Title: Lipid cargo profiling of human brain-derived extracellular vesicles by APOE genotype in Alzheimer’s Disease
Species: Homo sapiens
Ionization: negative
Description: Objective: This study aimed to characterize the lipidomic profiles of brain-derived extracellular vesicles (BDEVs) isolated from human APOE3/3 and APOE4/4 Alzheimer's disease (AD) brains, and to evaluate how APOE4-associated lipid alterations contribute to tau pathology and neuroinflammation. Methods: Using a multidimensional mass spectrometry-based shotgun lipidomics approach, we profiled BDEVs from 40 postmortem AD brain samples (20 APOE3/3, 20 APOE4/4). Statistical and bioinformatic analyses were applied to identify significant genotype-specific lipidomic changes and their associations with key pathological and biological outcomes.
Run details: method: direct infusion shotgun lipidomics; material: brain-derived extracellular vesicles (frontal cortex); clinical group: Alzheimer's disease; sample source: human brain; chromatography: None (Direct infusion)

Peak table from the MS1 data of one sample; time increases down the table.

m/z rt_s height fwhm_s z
749.531 80 7.6e4 3 -
729.564 80 7.5e4 9 -
608.357 80 7.4e4 10 -
728.526 80 7.2e4 13 -
756.519 80 7.2e4 14 -
678.363 80 7.0e4 8 -
660.554 80 6.9e4 13 -
638.368 80 6.6e4 6 -
711.626 80 6.6e4 7 -
735.522 80 6.6e4 27 -
597.361 80 6.6e4 4 -
880.611 80 6.3e4 5 -
581.435 80 6.2e4 3 -
842.553 80 6.0e4 6 -
782.548 80 5.5e4 3 -
812.581 80 5.2e4 3 -
937.943 80 5.1e4 5 -
835.647 80 5.0e4 5 -
821.518 80 4.9e4 9 -
965.562 80 4.8e4 6 -
601.324 80 4.8e4 5 -
648.352 80 4.5e4 3 -
763.526 80 4.4e4 5 -
854.502 80 7.5e4 21 -
729.490 80 7.2e4 4 -
842.935 80 7.2e4 6 -
832.645 80 7.0e4 24 -
909.644 80 6.8e4 4 -
867.596 80 6.6e4 19 -
827.562 80 6.4e4 13 -
902.546 80 6.4e4 6 -
870.550 80 6.2e4 7 -
782.568 80 6.2e4 5 -
610.373 80 6.0e4 3 -
916.521 80 6.0e4 20 -
771.518 80 6.0e4 3 -
754.576 80 5.9e4 20 -
715.570 80 5.9e4 7 -
652.480 80 4.6e4 5 -
860.595 81 6.9e4 14 -
699.981 81 6.2e4 7 -
696.374 81 6.1e4 3 -
798.531 81 5.9e4 6 -
724.487 81 5.5e4 8 2
784.513 81 5.5e4 7 -
737.997 81 5.4e4 5 -
779.544 81 4.7e4 5 -
570.466 81 4.6e4 5 -
666.400 81 4.5e4 3 -
776.437 81 4.5e4 6 -
890.669 83 7.6e4 5 -
584.518 83 6.3e4 7 -
845.539 83 5.7e4 13 -
834.565 83 5.4e4 5 -
942.929 83 5.2e4 7 -
860.532 83 5.1e4 6 -
902.936 83 4.9e4 5 -
746.512 84 6.5e4 9 -
622.337 84 6.1e4 7 -
823.532 84 6.1e4 9 -
984.828 84 5.6e4 6 -
558.314 84 4.7e4 5 -
632.492 84 6.0e4 7 -
976.932 84 4.9e4 5 -
846.580 84 4.9e4 6 -
745.523 85 7.9e4 8 -
931.639 85 7.5e4 18 -
826.561 85 6.6e4 7 -
870.515 85 6.5e4 19 -
854.522 85 6.1e4 13 -
876.652 85 5.9e4 12 -
728.496 85 5.6e4 8 -
768.958 85 5.3e4 15 -
886.654 85 5.3e4 5 -
855.506 85 4.8e4 5 -
660.524 85 4.7e4 3 -
823.627 85 4.7e4 4 -
846.623 85 7.3e4 6 -
754.517 85 7.3e4 9 -
749.530 85 6.8e4 6 -
819.616 85 6.4e4 10 -
881.521 85 6.4e4 13 -
658.239 85 6.0e4 12 -
560.591 85 4.6e4 6 -
696.374 86 7.3e4 7 -
655.564 86 6.0e4 10 -
614.529 86 5.9e4 7 -
794.568 86 5.4e4 3 -
853.509 86 7.3e4 20 -
859.628 87 6.3e4 5 -
845.631 87 4.7e4 6 -
826.583 87 4.5e4 6 -
749.533 88 7.7e4 5 -
865.503 88 6.3e4 3 -
729.490 88 5.6e4 6 -
602.530 88 5.4e4 8 -
753.506 88 5.2e4 8 -
778.539 88 7.5e4 4 -
914.505 88 7.4e4 5 -
863.613 88 7.4e4 10 -
624.352 88 7.1e4 20 -
839.641 88 6.4e4 2 -
872.843 88 6.2e4 6 -
835.647 88 6.1e4 3 -
837.585 88 5.8e4 10 -
807.503 88 5.8e4 9 -
630.551 88 5.6e4 7 -
828.578 88 5.4e4 5 -
661.548 88 5.3e4 25 -
830.629 88 5.2e4 3 -
711.497 88 4.6e4 6 -
618.342 88 4.5e4 4 -
699.479 89 7.7e4 13 -
901.628 89 7.2e4 8 -
876.589 89 6.3e4 4 -
818.629 89 6.3e4 10 -
755.543 89 6.1e4 27 -
622.337 89 6.0e4 8 -
606.378 89 6.0e4 5 -
930.535 89 6.0e4 13 -
664.384 89 4.8e4 5 -
558.315 90 7.0e4 8 -
784.513 90 6.2e4 12 -
788.583 90 5.8e4 20 -
828.504 90 5.8e4 5 -
759.483 90 5.1e4 4 -
870.624 90 4.5e4 3 -
562.588 90 4.2e4 4 -
811.547 93 6.7e4 6 -
711.626 93 4.7e4 4 -
837.624 93 4.2e4 4 -
834.565 93 3.9e4 5 -
965.562 94 5.1e4 7 -
847.628 94 3.8e4 4 -
644.559 94 3.8e4 4 -
560.591 94 7.4e4 5 -
666.362 94 5.8e4 4 -
678.400 94 5.7e4 5 -
801.513 94 5.5e4 6 -
722.514 94 5.3e4 11 -
899.512 94 5.2e4 4 -
715.509 94 4.6e4 4 -
815.528 96 6.5e4 3 -
562.588 96 6.4e4 8 -
886.510 96 5.9e4 7 -
632.492 96 5.5e4 10 -
830.593 96 5.1e4 5 -
677.492 96 4.6e4 5 -
804.516 96 4.2e4 5 -
559.954 96 7.8e4 7 -
859.534 96 7.5e4 4 -
642.947 96 7.1e4 15 -
837.585 96 7.0e4 3 -
821.518 96 6.4e4 3 -
739.005 96 6.3e4 7 -
601.324 96 6.1e4 3 -
692.379 96 6.1e4 6 -
780.518 96 6.0e4 6 -
657.505 96 5.9e4 3 -
866.520 96 5.6e4 4 -
729.490 96 5.5e4 5 -
845.611 96 5.5e4 2 -
660.554 96 5.4e4 11 -
823.566 96 5.2e4 9 -
654.363 96 5.2e4 9 -
872.639 96 5.0e4 5 -
630.551 96 4.7e4 6 -
782.548 96 4.7e4 4 -
653.493 97 7.8e4 23 -
608.357 97 7.5e4 5 -
711.627 97 6.6e4 4 -
681.525 97 6.5e4 6 -
881.520 97 6.2e4 5 -
866.660 97 5.8e4 18 -
828.540 97 5.6e4 7 -
845.538 97 5.5e4 4 -
662.368 97 5.4e4 4 -
765.528 97 5.0e4 5 -
890.535 97 4.8e4 10 -
871.951 97 4.7e4 4 -
711.498 97 4.4e4 5 -
580.363 97 3.9e4 5 -
833.519 97 7.8e4 14 -
893.539 97 5.4e4 7 -
870.551 97 5.0e4 13 -
618.341 97 4.9e4 5 -
676.384 98 6.8e4 8 -
876.653 98 6.7e4 10 -
606.378 98 6.2e4 8 -
855.506 98 4.8e4 5 -
591.404 98 4.7e4 8 -
727.529 100 7.3e4 7 -
557.321 100 5.8e4 11 -
976.932 100 5.5e4 5 -
585.435 100 4.8e4 9 -
820.951 100 4.1e4 6 -
846.623 100 8.3e4 3 -
934.944 100 7.3e4 7 -
860.534 100 6.9e4 4 -
811.547 100 6.8e4 4 -
878.668 100 6.6e4 5 -
724.487 100 6.3e4 13 -
937.942 100 6.2e4 6 -
736.406 100 6.1e4 6 -
762.507 100 6.0e4 7 -
660.524 100 5.9e4 5 -
819.615 100 5.8e4 3 -
914.505 100 5.5e4 4 -
661.547 100 5.2e4 4 -
815.528 100 4.9e4 5 -
875.613 101 8.2e4 10 -
752.535 101 7.2e4 4 -
865.574 101 7.2e4 12 -
823.532 101 7.0e4 8 -
916.521 101 7.0e4 3 -
867.596 101 6.7e4 6 -
584.518 101 6.5e4 4 -
752.559 101 6.5e4 6 -
742.941 101 6.4e4 6 -
638.368 101 5.9e4 10 -
876.589 101 5.4e4 9 -
763.527 101 5.4e4 3 -
919.674 101 5.4e4 10 -
687.608 101 5.2e4 6 -
731.488 101 4.9e4 6 -
860.595 102 6.1e4 7 -
788.583 102 5.0e4 7 -
559.954 103 8.1e4 3 -
900.526 103 7.6e4 7 -
830.520 103 7.5e4 15 -
652.384 103 7.4e4 6 -
728.526 103 7.3e4 6 -
842.935 103 7.3e4 7 -
820.515 103 7.0e4 4 -
699.981 103 6.7e4 10 -
819.520 103 6.6e4 5 -
756.519 103 6.4e4 3 -
812.581 103 6.0e4 5 -
837.585 103 6.0e4 5 -
558.315 103 5.5e4 3 -
830.592 103 5.5e4 3 -
711.627 103 5.5e4 4 -
654.363 103 5.1e4 4 -
678.363 103 5.0e4 3 -
636.389 103 4.5e4 4 -
781.573 103 4.4e4 5 -
870.516 104 6.9e4 3 -
647.467 104 6.0e4 3 -
701.495 104 6.0e4 10 -
632.357 104 5.7e4 3 -
782.569 104 5.6e4 3 -
578.347 104 5.5e4 6 -
872.532 104 5.4e4 3 -
828.540 104 5.4e4 3 -
776.944 104 5.3e4 17 -
739.005 104 5.3e4 6 -
784.513 104 4.9e4 6 -
686.858 104 3.9e4 13 -
755.542 104 3.8e4 7 -
580.363 104 5.1e4 5 -
560.591 104 4.6e4 5 -
930.536 104 3.7e4 3 -
847.664 104 3.7e4 7 -
702.545 105 4.2e4 5 -
839.642 107 2.5e4 7 -
790.538 107 6.6e4 2 -
855.506 107 3.7e4 5 -
715.510 107 2.7e4 8 -
722.513 107 2.3e4 3 -
832.645 109 6.6e4 4 -
878.668 109 5.8e4 5 -
863.613 109 5.7e4 6 -
890.686 109 5.0e4 3 -
737.493 109 4.9e4 7 -
723.498 109 4.8e4 6 -
794.568 109 4.7e4 5 -
681.525 109 4.6e4 6 -
942.928 109 4.6e4 8 -
867.596 109 4.5e4 6 -
826.583 109 4.3e4 4 -
815.528 109 4.2e4 4 -
557.321 109 4.2e4 6 -
931.639 109 4.1e4 3 -
779.521 109 3.9e4 3 -
845.631 109 3.8e4 5 -
896.493 109 3.7e4 5 -
728.496 109 7.1e4 4 -
562.588 109 4.5e4 9 -
725.939 109 3.8e4 7 -
677.493 109 2.7e4 5 -
958.923 111 4.4e4 9 -
606.378 111 4.4e4 4 -
881.520 111 4.2e4 4 -
626.952 111 3.5e4 4 -
971.945 111 3.4e4 3 -
558.594 112 4.3e4 10 -
704.961 112 2.7e4 4 -
888.852 114 2.8e4 4 -
624.352 115 8.0e4 8 -
722.514 115 6.5e4 9 -
845.612 115 6.4e4 6 -
726.947 115 6.2e4 7 -
788.583 115 5.9e4 11 -
974.790 115 8.0e4 5 -
826.561 115 7.2e4 17 1
638.368 115 7.1e4 3 -
563.336 115 6.9e4 5 -
698.604 115 6.5e4 2 -
756.555 115 6.1e4 8 -
647.466 115 5.7e4 10 -
914.585 115 5.7e4 9 -
622.336 115 5.2e4 8 -
828.538 115 5.1e4 4 -
976.931 115 5.0e4 15 -
634.373 115 4.3e4 4 -
875.678 116 7.7e4 5 -
668.576 116 7.3e4 17 -
833.519 116 7.2e4 5 -
735.522 116 7.1e4 5 -
556.305 116 7.0e4 5 -
749.533 116 6.8e4 3 -
736.406 116 6.6e4 4 -
620.357 116 6.3e4 6 -
880.611 116 6.0e4 5 -
782.548 116 6.0e4 4 -
664.348 116 6.0e4 7 -
614.492 116 5.3e4 5 -
832.609 116 5.0e4 4 -
711.626 116 4.9e4 11 -
886.942 116 4.9e4 7 -
859.628 116 4.8e4 3 -
704.379 116 4.7e4 6 -
779.521 116 4.3e4 9 -
608.321 116 8.3e4 7 -
949.531 116 8.2e4 10 -
581.329 116 8.2e4 4 -
592.949 116 8.2e4 3 -
740.538 116 8.0e4 5 -
721.504 116 7.6e4 4 -
668.379 116 7.4e4 4 -
634.337 116 7.4e4 5 -
631.509 116 7.3e4 5 -
728.525 116 6.7e4 3 -
917.542 116 6.7e4 10 -
754.576 116 6.4e4 5 -
754.516 116 6.4e4 4 -
819.616 116 6.2e4 6 -
784.510 116 5.6e4 4 -
739.005 116 5.4e4 3 -
558.315 116 5.4e4 4 -
715.570 116 5.0e4 4 -
610.372 116 5.0e4 4 -
578.346 116 4.5e4 6 -
890.686 116 4.3e4 5 -
830.554 117 7.1e4 7 -
904.949 117 6.7e4 5 -
870.515 117 6.3e4 9 -
819.520 117 5.6e4 6 -
678.363 117 5.1e4 4 -
798.530 117 5.9e4 9 -
890.603 117 5.7e4 6 -
654.363 117 5.2e4 8 -
845.631 117 4.7e4 3 -
630.551 118 4.8e4 12 -
714.302 120 6.5e4 8 -
794.951 120 5.2e4 3 -
850.524 120 8.1e4 9 -
643.555 120 8.0e4 5 -
656.511 120 8.0e4 4 -
856.498 120 8.0e4 3 -
634.337 120 7.5e4 2 -
780.516 120 7.2e4 3 -
627.477 120 7.2e4 3 -
937.942 120 6.9e4 9 -
696.374 120 6.8e4 3 -
876.938 120 6.7e4 5 -
659.539 120 6.6e4 4 -
792.938 120 6.5e4 3 -
902.840 120 6.4e4 3 -
745.522 120 6.4e4 3 -
860.532 120 6.1e4 8 -
756.518 120 5.9e4 3 -
837.584 120 5.8e4 13 -
660.524 120 5.4e4 3 -
940.831 120 5.4e4 5 -
570.466 120 5.4e4 5 -
802.960 120 5.3e4 3 -
723.497 120 5.1e4 11 -
687.608 120 5.0e4 6 -
729.490 120 4.9e4 2 -
835.647 120 4.7e4 6 -
854.521 121 6.0e4 10 -
876.589 121 5.0e4 11 -
601.323 121 4.6e4 3 -
810.946 121 4.0e4 5 -
661.547 122 4.6e4 5 -
854.521 125 4.6e4 5 -
630.208 125 3.8e4 6 -
812.510 125 7.9e4 7 -
903.609 125 7.8e4 6 -
